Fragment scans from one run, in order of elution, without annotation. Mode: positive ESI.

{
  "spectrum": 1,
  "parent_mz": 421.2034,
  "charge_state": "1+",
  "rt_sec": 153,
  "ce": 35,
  "peak_list": [[421.2038, 999], [363.1977, 179], [158.8811, 68], [238.9551, 65], [159.8771, 61], [211.9762, 60], [119.1316, 59], [319.8237, 59]]
}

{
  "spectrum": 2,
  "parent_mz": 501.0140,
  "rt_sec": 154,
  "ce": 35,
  "peak_list": [[501.0120, 999], [117.0906, 799], [465.2825, 555], [340.7327, 538], [86.0960, 530], [109.8937, 527], [162.1686, 525], [141.1086, 514], [312.1973, 491]]
}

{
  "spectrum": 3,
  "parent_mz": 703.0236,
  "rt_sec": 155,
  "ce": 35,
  "peak_list": [[320.0321, 999], [89.0598, 513], [116.0530, 476], [133.0862, 342], [87.0442, 248], [383.9955, 248], [226.0767, 215], [198.0820, 183], [88.0216, 169], [260.0649, 160], [177.1122, 140], [378.0869, 137], [221.1381, 119], [442.0474, 100], [173.0132, 87], [85.1013, 87], [198.0446, 70], [265.1679, 68], [506.0042, 66], [128.9859, 63], [199.1263, 62], [494.0659, 61], [399.9759, 54], [329.7356, 53]]
}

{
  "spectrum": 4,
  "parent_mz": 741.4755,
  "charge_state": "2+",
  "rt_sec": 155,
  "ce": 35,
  "peak_list": [[227.1995, 999], [133.0850, 168], [147.3573, 165], [147.3482, 130], [331.1721, 129], [177.1112, 125], [1221.6919, 120], [147.3664, 102], [457.3461, 97], [658.3140, 97], [173.4575, 96], [935.1848, 91], [599.1654, 90], [147.3853, 87], [248.1031, 82], [221.1377, 82], [229.3998, 80], [147.3388, 78], [193.1066, 78], [191.1496, 76], [232.5926, 75], [153.5832, 74], [190.7271, 72], [147.3778, 66]]
}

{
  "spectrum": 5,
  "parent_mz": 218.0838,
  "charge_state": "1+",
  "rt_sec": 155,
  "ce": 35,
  "peak_list": [[120.0799, 999], [81.0695, 862], [188.2276, 740], [73.9835, 735], [155.8977, 715], [83.0556, 642], [54.9897, 639], [93.9337, 626], [107.0462, 621], [58.9427, 597]]
}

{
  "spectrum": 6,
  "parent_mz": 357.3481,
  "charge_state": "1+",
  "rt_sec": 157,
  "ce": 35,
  "peak_list": [[296.2936, 999], [357.3470, 118], [71.0851, 23]]
}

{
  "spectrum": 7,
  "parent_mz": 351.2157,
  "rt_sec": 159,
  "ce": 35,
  "peak_list": [[70.0648, 999], [290.2450, 585], [81.0695, 492], [220.1760, 451], [238.7789, 426], [70.9786, 423], [67.0537, 417], [160.9953, 388]]
}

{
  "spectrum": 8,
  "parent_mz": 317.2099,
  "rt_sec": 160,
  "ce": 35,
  "peak_list": [[86.0959, 999], [299.1776, 636], [59.0600, 485], [163.9716, 355], [132.1013, 354], [100.0754, 348], [72.0803, 348], [77.1023, 331], [73.9736, 322], [300.7004, 313], [249.8000, 300], [88.8771, 288], [108.0557, 286], [117.1348, 283], [79.8734, 263]]
}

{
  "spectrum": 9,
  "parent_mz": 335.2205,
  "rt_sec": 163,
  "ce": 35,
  "peak_list": [[120.0799, 999], [166.0807, 877], [185.2095, 834], [107.8708, 822], [122.0632, 797]]
}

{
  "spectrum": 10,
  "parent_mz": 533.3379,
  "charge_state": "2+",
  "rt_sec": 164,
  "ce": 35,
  "peak_list": [[133.0851, 999], [177.1110, 419], [173.4568, 384], [173.4650, 365], [233.8321, 233], [386.7709, 224], [125.3546, 217], [394.2235, 194], [331.3521, 190], [353.2488, 185], [121.7147, 167], [206.5439, 165], [181.8752, 162], [113.7770, 159], [137.3759, 158], [139.6939, 152], [139.7000, 145], [133.0899, 143], [131.3246, 140], [129.0812, 133], [136.3130, 130]]
}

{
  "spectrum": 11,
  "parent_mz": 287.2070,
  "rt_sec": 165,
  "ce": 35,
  "peak_list": [[98.0594, 999], [70.0648, 786], [128.0702, 708], [269.1680, 641], [114.0543, 529], [197.1280, 519], [63.0326, 512], [236.2804, 501], [65.0919, 498], [255.9457, 480], [203.2335, 452], [71.0031, 448], [139.8723, 447], [91.0221, 429], [67.0788, 410]]
}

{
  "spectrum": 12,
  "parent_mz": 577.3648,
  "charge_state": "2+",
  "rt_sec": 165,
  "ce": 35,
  "peak_list": [[133.0851, 999], [177.1112, 489], [221.1372, 262], [173.4639, 144], [221.6387, 133], [134.0885, 127], [178.1148, 122], [569.3533, 103], [569.8530, 95], [917.5686, 92], [199.6261, 88], [768.4646, 81], [173.4554, 79], [131.0698, 76], [265.1628, 75], [900.5466, 66], [353.2156, 64], [199.1240, 59], [243.1498, 55], [1044.0164, 54], [318.9021, 48], [309.1893, 48], [327.2020, 47], [207.6370, 45], [655.3976, 44], [243.6539, 44], [744.6874, 43], [675.7468, 42]]
}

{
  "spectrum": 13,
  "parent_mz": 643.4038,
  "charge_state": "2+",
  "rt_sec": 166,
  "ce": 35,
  "peak_list": [[133.0851, 999], [177.1112, 486], [221.1372, 328], [199.1243, 163], [243.1503, 131], [353.2162, 104], [1004.6130, 104], [634.8903, 100], [309.1896, 95], [635.3915, 90], [960.5925, 90], [1092.6676, 80], [916.5634, 78], [131.0694, 74], [1048.6415, 73], [1049.6449, 69], [397.2422, 69], [899.5381, 68], [265.1631, 66], [175.0953, 65], [283.1738, 63], [117.0903, 62], [229.6505, 59], [872.5388, 58], [221.6387, 57], [1005.6180, 55], [134.0885, 53], [251.6638, 49]]
}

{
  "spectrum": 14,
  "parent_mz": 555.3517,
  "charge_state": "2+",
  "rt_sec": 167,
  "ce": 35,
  "peak_list": [[133.0852, 999], [177.1113, 526], [221.1373, 410], [173.4599, 155], [199.1247, 142], [872.5366, 114], [155.0982, 105], [828.5120, 105], [229.6507, 94], [243.1501, 91], [309.1893, 86], [353.2166, 84], [371.2268, 81], [538.3271, 80], [283.1738, 79], [916.5699, 77], [265.1632, 77], [811.4838, 76], [784.4822, 69], [124.0802, 66], [767.4572, 65], [397.2419, 63], [131.0695, 61], [546.8384, 58], [175.0959, 52], [538.8257, 49], [917.5557, 48], [1104.3804, 47]]
}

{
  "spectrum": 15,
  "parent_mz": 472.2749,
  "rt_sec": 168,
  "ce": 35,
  "peak_list": [[86.0960, 999], [70.0648, 391], [406.1036, 370], [140.0701, 366], [135.1760, 328], [349.0480, 326], [254.9875, 319], [205.8336, 313], [266.2805, 305], [321.1206, 300], [140.9574, 298]]
}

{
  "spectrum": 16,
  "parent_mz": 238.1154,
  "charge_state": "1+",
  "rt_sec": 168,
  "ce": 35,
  "peak_list": [[238.1151, 999], [193.9291, 77], [99.0341, 68], [120.0208, 57]]
}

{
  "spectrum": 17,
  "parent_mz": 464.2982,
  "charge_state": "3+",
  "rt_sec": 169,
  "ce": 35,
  "peak_list": [[133.0852, 999], [177.1113, 634], [221.1375, 380], [173.4648, 221], [447.4030, 188], [199.1243, 177], [243.1501, 152], [173.4552, 117], [155.0982, 93], [283.1735, 77], [124.0802, 77], [679.4066, 70], [547.3300, 65], [199.6264, 63], [353.2161, 61], [175.0959, 60], [740.4589, 60], [195.1214, 60], [652.4072, 57], [635.3790, 54], [229.6506, 52], [977.9594, 51], [146.0929, 51], [265.1631, 50], [316.1892, 50], [221.6385, 50], [439.0986, 50], [309.1876, 50]]
}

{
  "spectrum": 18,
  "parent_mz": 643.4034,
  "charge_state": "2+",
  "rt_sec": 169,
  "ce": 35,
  "peak_list": [[133.0852, 999], [177.1112, 488], [221.1374, 260], [173.4622, 184], [199.1242, 173], [916.5641, 148], [243.1506, 119], [1004.6172, 114], [635.3911, 113], [1048.6399, 104], [265.1635, 94], [309.1898, 93], [175.0956, 93], [221.6399, 90], [397.2437, 89], [1092.6732, 87], [634.8903, 86], [131.0695, 82], [207.6369, 77], [960.5905, 69], [872.5385, 68], [1093.6731, 66], [626.3766, 63], [855.5159, 62], [178.1151, 62], [251.6638, 59], [155.0987, 57], [317.6245, 56]]
}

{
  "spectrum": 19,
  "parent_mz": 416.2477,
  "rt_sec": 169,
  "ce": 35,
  "peak_list": [[72.0804, 999], [103.0386, 586], [89.0593, 407], [152.9668, 399], [117.9657, 394], [133.0854, 368], [81.0055, 359], [337.7577, 359], [192.1375, 338], [114.0915, 329], [82.0614, 326]]
}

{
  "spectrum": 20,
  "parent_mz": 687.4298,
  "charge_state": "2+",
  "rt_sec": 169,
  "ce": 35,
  "peak_list": [[133.0852, 999], [177.1112, 492], [173.4629, 306], [221.1374, 288], [199.1244, 140], [353.2162, 119], [679.4179, 108], [960.5928, 104], [243.1503, 99], [1048.6427, 97], [309.1895, 92], [229.6506, 87], [131.0695, 87], [1004.6185, 84], [175.0957, 83], [265.1636, 81], [1180.7239, 77], [251.6638, 68], [397.2430, 67], [1092.6675, 67], [207.6377, 66], [1049.6432, 58], [987.5841, 57], [1005.6163, 56], [961.5955, 55], [283.1740, 54], [199.6266, 53], [1093.6720, 52]]
}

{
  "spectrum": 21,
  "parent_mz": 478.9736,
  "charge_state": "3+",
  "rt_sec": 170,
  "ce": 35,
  "peak_list": [[133.0852, 999], [177.1112, 543], [221.1374, 344], [199.1242, 242], [155.0983, 108], [309.1903, 107], [134.0884, 106], [173.4614, 99], [229.6505, 89], [131.0697, 86], [124.0800, 86], [265.1640, 79], [221.6383, 78], [175.0956, 77], [283.1748, 76], [199.6261, 72], [679.4079, 70], [1398.4177, 61], [635.3848, 57], [696.4346, 57], [621.8901, 56], [397.2422, 54], [1053.0640, 53], [687.2919, 49], [1042.8453, 48], [608.3873, 47], [299.5290, 45], [846.6669, 45]]
}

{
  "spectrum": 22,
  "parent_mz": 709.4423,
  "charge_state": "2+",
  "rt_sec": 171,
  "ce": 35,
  "peak_list": [[133.0852, 999], [173.4639, 611], [177.1113, 303], [173.4549, 220], [131.0695, 185], [221.1373, 174], [353.2182, 124], [1273.8396, 117], [529.3122, 107], [264.3587, 107], [561.6776, 104], [390.9405, 104], [134.0877, 100], [190.7566, 99], [1075.6135, 97], [158.9982, 92], [146.5501, 90], [154.1026, 86], [175.0960, 85], [151.6062, 84], [130.4022, 76], [163.1173, 74], [151.8347, 72]]
}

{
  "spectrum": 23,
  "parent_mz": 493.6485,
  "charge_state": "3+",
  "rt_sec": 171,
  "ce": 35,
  "peak_list": [[133.0852, 999], [177.1112, 658], [173.4649, 430], [221.1374, 386], [173.4555, 256], [199.1243, 240], [175.0949, 116], [353.2164, 111], [243.1496, 86], [784.4865, 82], [251.6637, 77], [653.4053, 74], [178.1142, 72], [1375.2316, 71], [155.0980, 69], [894.1677, 65], [265.1641, 64], [552.9507, 64], [601.4594, 61], [513.7244, 61], [306.6816, 59], [634.6311, 58], [536.5514, 58], [484.7368, 56], [287.4486, 56], [309.1880, 56], [134.0887, 54], [221.6388, 54]]
}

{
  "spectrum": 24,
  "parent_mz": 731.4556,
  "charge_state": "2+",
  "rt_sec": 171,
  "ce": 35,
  "peak_list": [[173.4639, 999], [133.0852, 615], [177.1116, 341], [173.4545, 287], [221.1376, 209], [1305.2478, 112], [1403.2329, 112], [1109.7769, 103], [962.7240, 103], [923.4539, 96], [192.7966, 94], [332.3119, 94], [353.1351, 90], [133.8961, 82], [163.6375, 74], [129.8507, 70], [125.6760, 65]]
}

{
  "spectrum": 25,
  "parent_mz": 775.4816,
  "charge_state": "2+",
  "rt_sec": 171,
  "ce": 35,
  "peak_list": [[133.0852, 999], [177.1113, 352], [221.1374, 151], [134.0886, 130], [173.4610, 128], [147.3550, 117], [147.3639, 113], [265.1639, 108], [147.3451, 95], [131.0695, 87], [147.3734, 80], [1453.7152, 80], [397.2431, 75], [1493.8472, 71], [207.6376, 70], [199.1236, 65], [199.6259, 63], [147.3364, 63], [305.9529, 63], [409.0896, 62], [428.8992, 61], [147.0129, 53], [195.4392, 52], [146.3212, 51], [157.9924, 49], [144.9389, 49], [147.4073, 48]]
}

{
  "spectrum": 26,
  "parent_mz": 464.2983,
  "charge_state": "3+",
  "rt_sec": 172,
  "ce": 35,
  "peak_list": [[133.0852, 999], [177.1114, 411], [221.1376, 346], [447.4025, 331], [199.1244, 152], [147.3504, 146], [173.4624, 134], [147.3414, 118], [147.3610, 111], [147.3800, 108], [147.3699, 103], [124.0797, 97], [430.4782, 95], [536.6764, 87], [376.2448, 79], [176.6411, 73], [171.3379, 71], [170.7807, 67], [155.0981, 66], [128.9377, 65], [143.3351, 64], [134.5833, 62]]
}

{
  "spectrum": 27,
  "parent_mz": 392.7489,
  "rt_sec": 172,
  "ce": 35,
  "peak_list": [[89.0593, 999], [304.7561, 715], [282.1482, 703], [214.7480, 696], [362.3710, 692], [146.1937, 633], [65.9925, 630], [286.0195, 617]]
}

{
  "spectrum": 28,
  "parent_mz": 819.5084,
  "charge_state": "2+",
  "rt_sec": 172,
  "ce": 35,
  "peak_list": [[173.4570, 999], [173.4664, 507], [821.5848, 310], [1582.9020, 245], [1068.9453, 194], [589.6499, 169], [260.2997, 162], [287.6835, 162], [210.0088, 155], [177.4547, 153], [157.6609, 151], [222.5272, 146], [204.5206, 144], [168.5371, 143], [143.7618, 137], [195.2726, 137], [136.2882, 124]]
}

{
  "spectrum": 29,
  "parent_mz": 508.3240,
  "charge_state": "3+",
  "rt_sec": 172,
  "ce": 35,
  "peak_list": [[133.0853, 999], [173.4597, 696], [177.1113, 537], [221.1373, 348], [199.1243, 213], [221.6386, 120], [243.1497, 119], [265.1639, 103], [146.0932, 95], [591.3572, 85], [309.1891, 80], [696.4313, 77], [812.4933, 73], [131.0695, 66], [648.2171, 65], [199.6261, 63], [407.6126, 63], [364.8308, 61], [177.6133, 59], [397.2406, 58], [353.2138, 57], [283.1725, 57], [351.8885, 56], [166.3577, 53], [256.1637, 53], [366.2622, 51], [134.0884, 49], [311.8335, 49]]
}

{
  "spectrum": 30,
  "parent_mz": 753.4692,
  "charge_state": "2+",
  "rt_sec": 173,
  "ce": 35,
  "peak_list": [[133.0853, 999], [177.1113, 539], [221.1374, 318], [251.6637, 120], [199.1245, 112], [753.4681, 109], [745.4582, 108], [1136.6948, 98], [131.0696, 97], [744.9570, 92], [265.1637, 91], [1137.6967, 90], [243.1511, 84], [353.2165, 82], [1313.8013, 80], [1048.6398, 76], [1004.6122, 75], [175.0957, 73], [1180.7284, 72], [1224.7435, 71], [173.4599, 69], [1268.7705, 67], [1092.6687, 61], [134.0886, 60], [309.1894, 58], [1181.7275, 57], [283.1740, 53], [219.1215, 52]]
}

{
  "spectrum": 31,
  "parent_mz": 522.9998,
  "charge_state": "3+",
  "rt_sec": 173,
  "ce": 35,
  "peak_list": [[133.0853, 999], [177.1114, 570], [221.1375, 370], [199.1244, 201], [243.1507, 124], [173.4592, 99], [265.1638, 87], [155.0983, 87], [767.4608, 69], [353.2171, 65], [309.1895, 65], [283.1742, 63], [872.5413, 59], [784.4871, 57], [131.0697, 56], [397.2423, 56], [134.0887, 55], [251.6635, 52], [146.0932, 50], [679.4066, 49], [635.3819, 49], [828.5142, 47], [239.1482, 46], [229.6500, 43], [740.4608, 43], [199.6257, 40], [270.8387, 39], [371.2289, 36]]
}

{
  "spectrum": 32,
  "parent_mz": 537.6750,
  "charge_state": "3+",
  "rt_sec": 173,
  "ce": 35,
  "peak_list": [[177.1112, 999], [221.1373, 585], [199.1243, 477], [243.1501, 206], [155.0982, 191], [173.4604, 187], [147.3513, 158], [309.1890, 153], [178.1153, 130], [147.3610, 126], [147.3697, 123], [134.0888, 117], [635.3867, 102], [221.6383, 100], [199.6266, 98], [365.1150, 98], [740.4624, 98], [244.1527, 95], [767.4627, 93], [353.2174, 92], [283.1745, 88], [147.3333, 84], [243.6529, 83], [361.1670, 82], [175.0963, 81], [232.8159, 77], [146.0925, 76], [239.1479, 76]]
}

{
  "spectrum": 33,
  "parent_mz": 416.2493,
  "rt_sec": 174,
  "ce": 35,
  "peak_list": [[169.8715, 999], [213.1493, 966], [173.9475, 944], [170.0354, 863]]
}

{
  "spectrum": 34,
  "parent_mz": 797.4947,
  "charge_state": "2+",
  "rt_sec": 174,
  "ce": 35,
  "peak_list": [[133.0852, 999], [173.4653, 587], [177.1117, 433], [173.4557, 420], [221.1376, 198], [784.1239, 147], [317.2483, 146], [916.5681, 141], [1569.1763, 130], [765.9703, 129], [727.9768, 122], [449.5876, 115], [228.6430, 114], [258.8001, 113], [377.4390, 111], [428.8569, 109], [171.9459, 104], [173.8246, 95], [223.8101, 94]]
}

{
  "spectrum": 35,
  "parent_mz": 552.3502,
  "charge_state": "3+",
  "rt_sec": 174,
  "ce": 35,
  "peak_list": [[177.1111, 999], [173.4646, 899], [221.1372, 492], [173.4551, 417], [199.1244, 338], [243.1506, 231], [251.6636, 218], [265.1633, 216], [397.2417, 207], [243.6519, 173], [168.1062, 160], [221.6395, 157], [177.6133, 156], [635.3845, 145], [309.1906, 145], [371.2267, 137], [1119.0894, 136], [960.5860, 135], [175.6113, 129], [696.4326, 127], [872.5232, 126], [687.4263, 125], [668.1580, 122], [229.6507, 120], [1534.2767, 120], [673.7356, 116], [175.0955, 116], [700.1008, 116]]
}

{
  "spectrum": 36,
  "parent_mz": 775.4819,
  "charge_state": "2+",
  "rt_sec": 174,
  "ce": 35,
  "peak_list": [[173.4645, 999], [133.0852, 733], [173.4548, 457], [177.1109, 222], [221.1373, 139], [907.5735, 137], [1384.0969, 131], [766.9634, 128], [1014.8033, 124], [1403.5697, 123], [1111.8065, 119], [538.0349, 116], [632.3217, 115], [469.5789, 114], [301.9524, 111], [1052.8020, 110], [940.7506, 108], [202.6686, 107], [455.1004, 104], [526.0704, 98], [159.8998, 94], [472.4660, 94], [293.8343, 92], [131.0694, 87], [238.6006, 86], [142.8058, 86], [175.3290, 80], [136.5393, 79]]
}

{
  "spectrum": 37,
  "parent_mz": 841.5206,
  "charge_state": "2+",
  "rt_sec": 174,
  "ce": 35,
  "peak_list": [[177.1112, 999], [221.1373, 483], [841.5148, 303], [1489.9053, 300], [199.1246, 287], [147.3629, 245], [147.3537, 243], [1444.8677, 204], [1269.7900, 201], [1356.8140, 201], [517.8150, 199], [147.3722, 193], [199.6261, 191], [1337.9386, 179], [1093.6816, 172], [833.0059, 166], [147.3452, 165], [265.1644, 161], [173.4633, 155], [243.1503, 153], [192.0813, 151], [365.2652, 145], [154.5567, 141], [361.8256, 137], [351.5865, 134], [441.2715, 134], [229.6503, 133], [147.3796, 133]]
}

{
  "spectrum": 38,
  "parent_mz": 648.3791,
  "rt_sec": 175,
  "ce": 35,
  "peak_list": [[133.0852, 999], [128.8307, 962], [584.1394, 946], [297.3648, 936], [559.3362, 921], [377.8466, 880], [377.7267, 835], [110.9389, 754]]
}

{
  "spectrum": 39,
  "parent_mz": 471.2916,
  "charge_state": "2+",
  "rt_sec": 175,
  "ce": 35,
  "peak_list": [[173.4592, 999], [284.1600, 849], [355.1972, 559], [285.1627, 415], [356.1994, 299], [519.9039, 293], [227.1382, 265], [303.5094, 263], [282.8912, 263], [643.8247, 262], [228.1412, 245], [839.0355, 238], [131.6923, 228], [257.4518, 228], [192.8083, 218], [174.4819, 215], [267.7163, 212], [151.4686, 188], [141.6528, 187], [121.3766, 181], [132.5886, 179], [108.1649, 143], [100.1910, 121]]
}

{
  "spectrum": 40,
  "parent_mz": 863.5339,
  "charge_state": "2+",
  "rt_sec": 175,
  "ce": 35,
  "peak_list": [[177.1113, 999], [221.1374, 539], [199.1245, 343], [863.5338, 339], [265.1637, 264], [855.5205, 238], [175.0954, 229], [1312.7908, 227], [1400.8457, 215], [229.6501, 214], [243.1507, 214], [397.2415, 210], [173.4593, 183], [309.1891, 183], [1313.7987, 171], [353.2161, 158], [1268.7750, 147], [1181.7249, 140], [1445.8828, 131], [1180.7275, 127], [1215.7263, 124], [661.4017, 123], [1269.7882, 123], [1225.7482, 121], [300.7477, 115], [289.1067, 111], [168.1061, 111], [268.4915, 110]]
}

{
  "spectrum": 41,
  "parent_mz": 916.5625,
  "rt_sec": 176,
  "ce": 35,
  "peak_list": [[512.6826, 999], [219.7500, 865], [167.1958, 844], [145.0229, 709], [135.0201, 663], [93.9371, 494]]
}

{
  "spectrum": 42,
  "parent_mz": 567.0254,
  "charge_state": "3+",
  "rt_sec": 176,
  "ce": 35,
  "peak_list": [[177.1113, 999], [173.4621, 941], [221.1375, 657], [199.1243, 337], [221.6390, 247], [199.6259, 235], [155.0981, 224], [723.4432, 207], [309.1902, 202], [1005.6220, 173], [243.1495, 170], [229.6503, 168], [265.1637, 164], [353.2159, 159], [177.6134, 154], [243.6522, 150], [222.1399, 127], [207.6374, 122], [785.4855, 118], [1006.0406, 117], [949.4869, 116], [1659.3206, 115], [419.5738, 111], [273.6760, 108], [426.5096, 107], [321.7159, 106], [340.2934, 104], [463.8549, 101]]
}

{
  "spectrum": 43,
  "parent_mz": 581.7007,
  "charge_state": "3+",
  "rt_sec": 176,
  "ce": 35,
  "peak_list": [[177.1113, 999], [221.1374, 899], [199.1242, 282], [353.2154, 241], [173.4618, 238], [251.6635, 225], [221.6394, 219], [265.1628, 199], [155.0982, 193], [828.5123, 172], [147.3574, 168], [243.6526, 158], [147.3660, 150], [397.2424, 148], [784.4864, 146], [243.1498, 143], [1275.2670, 134], [570.6849, 126], [679.4131, 122], [708.2302, 122], [147.3752, 120], [811.4830, 119], [199.6253, 119], [147.3401, 107], [620.3865, 106], [146.5947, 106], [168.1058, 105], [665.4081, 104]]
}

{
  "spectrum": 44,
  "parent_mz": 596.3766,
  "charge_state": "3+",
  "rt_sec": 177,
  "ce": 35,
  "peak_list": [[177.1114, 999], [221.1373, 959], [173.4611, 615], [243.1503, 421], [265.1637, 271], [168.1062, 211], [1545.3060, 210], [199.1247, 193], [1563.6528, 188], [155.0982, 180], [397.2431, 180], [146.0927, 179], [1235.7401, 172], [353.5464, 164], [338.7484, 152], [783.3849, 152], [175.0964, 148], [373.0986, 146], [168.4399, 142], [241.4627, 142], [154.9308, 134], [179.2184, 125]]
}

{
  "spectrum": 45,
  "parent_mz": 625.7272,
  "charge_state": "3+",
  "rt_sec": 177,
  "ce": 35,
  "peak_list": [[173.4638, 999], [177.1112, 907], [221.1376, 646], [199.1246, 307], [173.4547, 276], [309.1890, 182], [229.6505, 165], [221.6389, 160], [207.6366, 150], [828.5117, 133], [423.9925, 123], [674.8877, 122], [601.1830, 120], [454.3137, 119], [277.2418, 118], [820.0051, 117], [243.1503, 115], [213.7323, 113], [268.9861, 112], [407.3061, 110], [265.1646, 108], [330.6056, 104]]
}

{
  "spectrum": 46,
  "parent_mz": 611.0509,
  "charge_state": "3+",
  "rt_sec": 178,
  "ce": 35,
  "peak_list": [[173.4609, 999], [177.1113, 663], [221.1373, 451], [199.1244, 424], [243.1502, 279], [251.6634, 127], [1530.0559, 120], [885.9875, 117], [1474.0857, 108], [811.4873, 107], [207.6377, 107], [723.4396, 106], [1232.2443, 106], [828.5112, 105], [204.0457, 100], [1337.5641, 100], [351.9099, 96], [269.3969, 93], [177.2188, 91], [811.3023, 88], [185.5188, 87], [173.8602, 83], [251.6476, 82], [185.1217, 78], [181.9091, 76], [265.1647, 76], [242.1981, 74], [151.9369, 70]]
}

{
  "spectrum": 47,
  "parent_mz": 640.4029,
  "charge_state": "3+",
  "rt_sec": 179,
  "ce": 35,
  "peak_list": [[177.1112, 999], [221.1375, 646], [623.5074, 261], [173.4617, 216], [243.1501, 192], [199.1247, 148], [1876.3691, 131], [175.0952, 130], [811.4879, 124], [1793.3445, 122], [397.2403, 120], [973.9929, 116], [784.4919, 116], [283.1744, 115], [842.0197, 113], [1092.6704, 113], [1849.9652, 112], [1061.0603, 112], [863.5239, 107], [353.2165, 106], [265.1637, 105], [309.1882, 104], [273.6781, 101], [475.1848, 101], [1180.7181, 99], [444.4995, 98], [414.3363, 97], [383.2596, 96]]
}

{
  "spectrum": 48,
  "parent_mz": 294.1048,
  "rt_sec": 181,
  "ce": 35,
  "peak_list": [[294.1046, 999], [120.0805, 570], [212.7554, 456], [97.8640, 448], [183.0392, 443]]
}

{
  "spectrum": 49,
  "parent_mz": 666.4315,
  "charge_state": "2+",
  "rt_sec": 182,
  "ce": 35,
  "peak_list": [[184.0724, 999], [666.4310, 581], [173.4616, 29], [133.0851, 29], [124.9991, 26]]
}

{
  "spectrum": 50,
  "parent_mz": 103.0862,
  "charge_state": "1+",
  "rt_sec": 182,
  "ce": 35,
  "peak_list": [[86.0596, 999]]
}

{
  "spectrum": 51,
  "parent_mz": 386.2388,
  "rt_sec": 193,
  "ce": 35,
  "peak_list": [[341.1794, 999], [103.0384, 815], [89.0593, 815], [133.0856, 655], [70.0649, 619], [86.0961, 562], [325.3275, 537], [87.0436, 525], [98.0597, 458], [146.8805, 416], [108.8629, 398], [309.3310, 386], [318.7727, 385], [111.1292, 384]]
}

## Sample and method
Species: Homo sapiens
Mass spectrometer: Obitrap ID-X Tribrid
Study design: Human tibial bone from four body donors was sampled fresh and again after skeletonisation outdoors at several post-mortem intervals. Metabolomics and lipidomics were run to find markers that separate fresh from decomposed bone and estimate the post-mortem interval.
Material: tibial bone
Clinical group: deceased body donor
Time: 2-10 days (fresh, pre-placement)
Method: HILIC, positive ESI, metabolomics
Decomposition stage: Fresh
Title: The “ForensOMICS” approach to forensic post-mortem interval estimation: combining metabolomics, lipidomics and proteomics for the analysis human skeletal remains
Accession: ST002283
